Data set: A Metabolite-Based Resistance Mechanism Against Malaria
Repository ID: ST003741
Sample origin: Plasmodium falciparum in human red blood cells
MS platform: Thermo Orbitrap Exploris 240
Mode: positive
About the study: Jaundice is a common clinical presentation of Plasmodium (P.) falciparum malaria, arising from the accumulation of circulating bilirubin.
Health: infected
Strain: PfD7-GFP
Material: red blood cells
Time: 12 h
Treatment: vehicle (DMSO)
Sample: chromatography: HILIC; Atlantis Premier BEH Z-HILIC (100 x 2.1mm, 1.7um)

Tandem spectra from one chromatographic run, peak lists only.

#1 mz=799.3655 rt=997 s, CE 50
767.4507 100
553.3093 84
749.4253 77
656.3712 68
414.2316 55

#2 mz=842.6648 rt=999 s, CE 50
767.4488 100
654.3587 80
768.4348 51
553.3137 47
726.3822 43
467.1906 38
693.3781 36
514.2946 35
769.4436 34
773.4287 31
466.2803 30
772.4214 30
538.2243 28
669.3463 26
554.2878 25
610.3249 24
609.3519 24
578.3100 23
584.3132 23
430.2565 23
400.1609 22
593.3103 22

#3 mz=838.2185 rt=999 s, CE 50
110.0717 100
120.0806 39
129.1029 38
478.4913 36
410.8982 33
653.2563 31
537.8764 30
286.2194 29
287.2331 27

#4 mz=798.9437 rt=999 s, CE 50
767.4399 100
797.3859 89
779.3621 64
654.3621 62
528.2995 48

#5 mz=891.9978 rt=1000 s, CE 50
767.4400 100
654.3607 94
866.5219 39
655.3661 37
842.4521 35
749.4413 34
772.4303 34
813.4248 32
869.5681 28
637.3366 28
795.4218 28
750.4078 28
831.4703 27
682.3569 26
553.3061 26
724.3907 25
759.9166 24
607.3395 24
801.4295 23
656.3646 23
412.2165 23
546.2668 22

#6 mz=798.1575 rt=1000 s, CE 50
654.3618 100
467.1859 90
767.4371 80
637.3390 79
768.4380 72
441.1974 56
772.4218 55

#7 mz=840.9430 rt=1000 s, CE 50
767.4355 100
654.3541 100
553.3136 52
749.4380 45
768.4452 43
820.4806 42
467.1869 39
637.3291 36
538.2281 33
772.9218 32
772.4250 27
445.2076 26
655.3591 26
524.2464 25
807.4283 24
728.9045 23
828.4502 22
693.3892 22
656.3661 22
821.4969 21
466.2738 21
566.2999 21

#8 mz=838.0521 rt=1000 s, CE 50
110.0713 100
120.0816 31
707.3510 23
116.0281 21
683.1478 21

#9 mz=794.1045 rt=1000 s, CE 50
2648.5291 100
2732.9285 93
881.4664 85
1459.0947 79

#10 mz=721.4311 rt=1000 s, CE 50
714.3856 100
587.0892 77
669.5114 66
538.2205 64
531.8334 62

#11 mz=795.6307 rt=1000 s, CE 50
110.0714 100
84.0807 94
86.0970 38
287.0514 29

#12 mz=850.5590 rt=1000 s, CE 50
654.3658 100

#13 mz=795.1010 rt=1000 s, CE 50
110.0711 100
589.7095 59

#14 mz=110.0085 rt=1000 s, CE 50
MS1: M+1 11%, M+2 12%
68.9824 100
40.5442 69
101.7675 66
75.0530 59
41.6941 57
49.7232 55
46.6254 55

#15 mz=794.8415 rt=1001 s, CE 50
110.0714 100
204.7996 39
235.9008 35
308.9602 34
86.0965 33

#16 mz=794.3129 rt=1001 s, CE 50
110.0714 100
84.0806 87
120.0804 56
169.1480 41
746.6486 40

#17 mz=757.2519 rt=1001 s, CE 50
654.3575 100
467.1904 55
554.2867 44
481.7339 37

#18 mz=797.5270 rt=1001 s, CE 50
767.4479 100
654.3580 99
553.3071 64
467.1894 58
637.3299 55
693.8925 44
466.2791 42
772.4209 41
768.4483 41
693.3863 39
538.2241 36
772.9252 35
655.3577 34
580.2911 30
554.2928 29
524.2495 28
636.8539 28
453.2060 27
497.2247 27
713.3718 25

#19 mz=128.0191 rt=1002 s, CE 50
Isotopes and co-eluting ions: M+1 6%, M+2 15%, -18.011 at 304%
82.0652 100
86.0902 30
102.3735 28
78.4290 26
60.4714 26
43.3301 23

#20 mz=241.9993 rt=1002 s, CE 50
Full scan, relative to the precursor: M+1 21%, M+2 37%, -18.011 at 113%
218.9843 100
84.7282 54

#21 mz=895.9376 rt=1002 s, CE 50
767.4276 100
866.5197 73

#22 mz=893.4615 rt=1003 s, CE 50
654.3556 100
749.4385 81
637.3351 71
767.4382 69
546.2790 52
475.2576 48
589.3224 48
527.8037 40

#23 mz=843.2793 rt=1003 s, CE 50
654.3544 100
767.4478 80
768.4447 80
825.8933 52
706.4075 48
708.3495 46
795.4230 41
737.3874 41
810.4292 40
405.2283 37
423.1943 37
637.3419 35
553.3066 34

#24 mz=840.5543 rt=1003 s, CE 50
654.3530 100
767.4454 97
837.2863 95

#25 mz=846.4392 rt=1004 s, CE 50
654.3658 100
767.4383 91
821.7567 66

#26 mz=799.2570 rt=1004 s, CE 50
773.4125 100
654.3594 91
767.4394 87
551.0374 62
444.4949 52

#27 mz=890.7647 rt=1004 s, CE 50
767.4401 100
654.3607 84
553.3063 49
768.4463 47
866.5057 46
637.3319 38
655.3598 32
467.1893 32
693.3777 30
554.2991 27
546.2627 24
772.4243 23
527.8005 23
538.2255 23
820.4834 22
840.4576 22
524.2474 22
772.9240 21
829.4507 21
592.3197 21
749.4424 20
808.4243 20

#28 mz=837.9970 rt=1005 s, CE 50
706.9921 100
553.7429 89

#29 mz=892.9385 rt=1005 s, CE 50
654.3668 100
876.2579 86
767.4465 82
829.4612 74
715.4056 72
561.9196 71
524.2351 67
406.2272 64

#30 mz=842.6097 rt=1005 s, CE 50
654.3605 100
767.4445 95
655.3588 58
772.4207 49
768.4385 48
749.4374 40
461.2390 34
553.3018 34
798.4412 33
466.2791 32
637.3193 30
691.3906 30
786.9509 29
412.2175 28
621.3506 28
492.5247 27
405.2216 27

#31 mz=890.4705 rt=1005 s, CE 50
654.3569 100
767.4442 85
772.9254 47
866.5052 44
553.3077 44
749.4347 39
655.3668 35
768.4474 34
637.3367 33
693.3834 31
656.3678 30
497.2120 29
400.1607 27
772.4249 27
538.2304 25
820.4799 24
807.4298 24
864.4875 24
726.3871 23
554.2830 23
524.2478 23
750.4352 22

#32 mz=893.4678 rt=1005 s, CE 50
767.4479 100
654.3585 95
893.4734 71
554.2682 54
524.2432 42
425.2076 40
553.3209 40

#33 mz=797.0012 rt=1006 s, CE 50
654.3533 100
767.4394 93
553.3049 46
637.3369 42
768.4341 39
693.3854 35
795.4092 31
466.2755 31
655.3655 30
612.3848 29
693.8951 27
467.1914 26
621.3530 25
750.9475 25
726.3879 25
671.6085 25
714.3585 23
759.9155 23
546.2537 22
631.3527 21
524.2467 20
497.2019 17

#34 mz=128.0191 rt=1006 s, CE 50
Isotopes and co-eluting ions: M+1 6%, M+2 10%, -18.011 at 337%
82.0652 100
55.0544 34
51.4840 24
84.7716 24
67.7325 23
95.1377 23
57.3592 22

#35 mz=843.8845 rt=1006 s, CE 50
767.4370 100
654.3596 74
820.4768 68
553.3131 56
811.2411 53
839.4304 45
637.3282 43
790.4290 41
538.2206 38
768.4393 37

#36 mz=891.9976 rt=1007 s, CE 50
654.3611 100
767.4431 98
866.5101 68
553.3094 65
637.3442 45
772.4154 43
768.4408 40
546.2540 39
852.4684 36
655.3662 35
757.1900 35
867.5109 34
621.3483 34
772.9309 33
610.3303 32
566.3063 30
449.2552 30
714.3670 29
555.2885 29
417.2116 29
648.3537 28
770.4389 27

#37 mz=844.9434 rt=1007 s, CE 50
844.9472 100
777.4293 83
524.2473 73

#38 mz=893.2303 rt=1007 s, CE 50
767.4437 100
654.3600 72
553.3010 55
768.4438 50
637.3463 40
566.3070 35
786.0232 35
838.4175 33

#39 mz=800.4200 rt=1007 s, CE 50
654.3536 100
467.0017 51

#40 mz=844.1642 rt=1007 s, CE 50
795.2156 100
820.4729 71

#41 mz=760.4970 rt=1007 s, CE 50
481.3263 100
409.2120 94

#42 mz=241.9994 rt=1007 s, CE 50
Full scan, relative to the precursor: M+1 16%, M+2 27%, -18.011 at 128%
218.9830 100
154.9698 73
117.1553 70

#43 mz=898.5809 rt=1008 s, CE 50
816.2539 100

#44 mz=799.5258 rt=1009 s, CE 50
654.3563 100
767.4446 93
799.5347 91
756.2881 71
709.3610 69

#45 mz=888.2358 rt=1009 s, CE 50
110.0712 100
129.1024 32
120.0810 32
228.4362 12
94.3438 11

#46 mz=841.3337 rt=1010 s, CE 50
767.4364 100
654.3575 94
553.3110 43
768.4453 37
772.4279 36
772.9305 32
637.3293 31
655.3610 31
467.1896 31
820.4860 29
749.4389 28
773.9448 25
524.2453 23
693.3790 23
538.2258 23
546.2601 23
466.2764 21
795.4136 20
441.1892 20
536.2849 20
497.2168 20
656.3682 19

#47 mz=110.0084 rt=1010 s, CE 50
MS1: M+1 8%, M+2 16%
41.2363 100
74.3594 91

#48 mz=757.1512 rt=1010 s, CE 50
654.3581 100
553.3120 82
755.1489 76
637.3465 58
724.7280 53
527.2824 52

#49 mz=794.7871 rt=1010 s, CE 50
84.0808 100
693.2635 85
86.0966 81
395.6928 76
120.0813 75
110.0718 74
105.9654 65

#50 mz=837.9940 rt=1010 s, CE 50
599.1452 100
482.5716 77

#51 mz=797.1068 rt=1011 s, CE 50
654.3600 100
767.4386 91
768.4413 53
553.3136 52
467.1884 37
637.3404 32
749.4362 32
538.2272 31
655.3599 31
656.3704 30
693.3819 28
772.4249 27
636.8440 26
693.8912 23
554.2920 22
759.9196 22
466.2748 21
441.1915 20
425.2140 20
772.9274 18
484.2917 18
445.2053 18

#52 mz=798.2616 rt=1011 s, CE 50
767.4454 100
654.3668 80
772.9432 80
788.3729 66
798.2683 63
783.6918 57
455.4784 53
637.3406 49

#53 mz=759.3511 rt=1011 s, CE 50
654.3591 100
756.5460 86
693.3840 85
539.6099 78
655.3620 77

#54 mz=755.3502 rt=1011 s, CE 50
117.5600 100
228.4361 100
89.0850 95
158.9745 94
81.6583 91
293.6497 89
129.6382 86

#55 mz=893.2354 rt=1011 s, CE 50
654.3536 100
767.4425 84
866.5093 65
888.8438 62
588.3166 52
524.2466 45
511.0727 44
456.2122 43
417.2157 37

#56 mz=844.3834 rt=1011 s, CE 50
654.3604 100
841.4861 98
767.4434 73
467.1891 69
478.7269 51

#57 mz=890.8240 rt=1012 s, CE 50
654.3560 100
767.4390 74
553.3093 42
772.4248 37
866.5080 37
655.3615 34
768.4462 32
524.2473 31
749.4459 29
820.4832 29
831.4589 26
637.3243 24
554.2919 24
546.2589 22
467.1854 22
466.2798 22
814.4285 22
750.4347 22
484.2878 21
693.3831 20
821.4755 20
726.3847 20

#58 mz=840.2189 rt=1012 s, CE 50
3243.1311 100
3974.2102 88
1055.3087 77

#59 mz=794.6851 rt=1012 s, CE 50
110.0711 100
120.0808 67
94.0776 66
609.5599 63
618.2582 59
94.8734 58

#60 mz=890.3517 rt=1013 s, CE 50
767.4384 100
654.3576 77
553.3087 44
866.5095 41
768.4457 36
772.9285 34
467.1900 33
772.4266 30
546.2584 26
820.4869 26
655.3594 25
750.4362 24
749.4501 23
637.3384 23
497.2178 23
400.1634 22
445.2078 21
524.2481 20
538.2252 20
466.2767 20
554.3040 20
733.3890 19

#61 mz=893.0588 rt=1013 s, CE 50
767.4499 100
866.4952 50
772.9166 45
807.4204 45
654.3693 43
749.4482 38
635.6462 34
412.2096 32

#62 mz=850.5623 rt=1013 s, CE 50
767.4539 100
787.8062 80

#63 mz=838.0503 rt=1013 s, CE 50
110.0712 100
129.1021 43
228.4150 37
96.4219 30
635.3818 27
